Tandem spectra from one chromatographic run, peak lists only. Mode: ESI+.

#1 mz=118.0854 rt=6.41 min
m/z	Height
113.9623	163
118.0854	1000

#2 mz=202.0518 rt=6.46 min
m/z	Height
132.9594	182
133.9909	126
163.0162	126
177.9765	126
179.0027	182
202.0527	1000

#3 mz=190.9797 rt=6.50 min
m/z	Height
80.9479	160
105.9618	64
106.0976	89
167.9451	185
167.9666	1000
170.1362	57
185.9703	149

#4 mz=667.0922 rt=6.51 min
m/z	Height
221.1430	132
227.9123	109
227.9677	94
248.9441	92
269.9952	153
289.9358	115
332.0137	112
332.9837	97
336.7818	74
351.9540	142
353.9540	89
393.9680	59
415.9759	36
475.9955	89
482.7583	74
493.9622	130
540.0060	117
549.7772	109
621.2684	36
621.9431	61
622.0369	1000
623.0278	153

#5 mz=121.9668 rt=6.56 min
m/z	Height
100.9533	93
110.9409	64
113.9621	117
121.9669	1000

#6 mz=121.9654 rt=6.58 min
m/z	Height
88.9412	45
105.0738	68
113.9647	132
121.9662	1000

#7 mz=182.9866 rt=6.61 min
m/z	Height
97.9577	163
131.9746	267
141.9251	149
141.9579	417
143.9163	247
151.9615	184
159.9696	1000
163.0126	267
177.9497	122
177.9705	177
178.9545	181

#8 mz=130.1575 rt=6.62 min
m/z	Height
103.9541	230
121.9661	356
122.0946	41
130.1573	1000

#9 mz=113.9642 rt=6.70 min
m/z	Height
86.0900	414
89.9236	328
89.9347	448
96.9397	689
108.9611	440
113.9636	1000

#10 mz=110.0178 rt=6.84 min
m/z	Height
87.8995	146
99.0098	1000

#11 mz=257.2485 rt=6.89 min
m/z	Height
139.0601	118
197.0810	150
199.0809	96
218.9815	78
223.0576	105
257.2505	1000

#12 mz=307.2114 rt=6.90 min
m/z	Height
107.0707	370
115.0807	211
123.9624	125
137.0070	118
171.0152	242
172.0201	142
173.1179	149
193.0425	145
206.1106	152
223.1169	270
266.1241	163
291.2523	232
305.2534	93
305.2914	118
307.2091	1000

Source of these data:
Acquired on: maXis
Run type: blank
Title: Staphylococcus healthy skin isolates
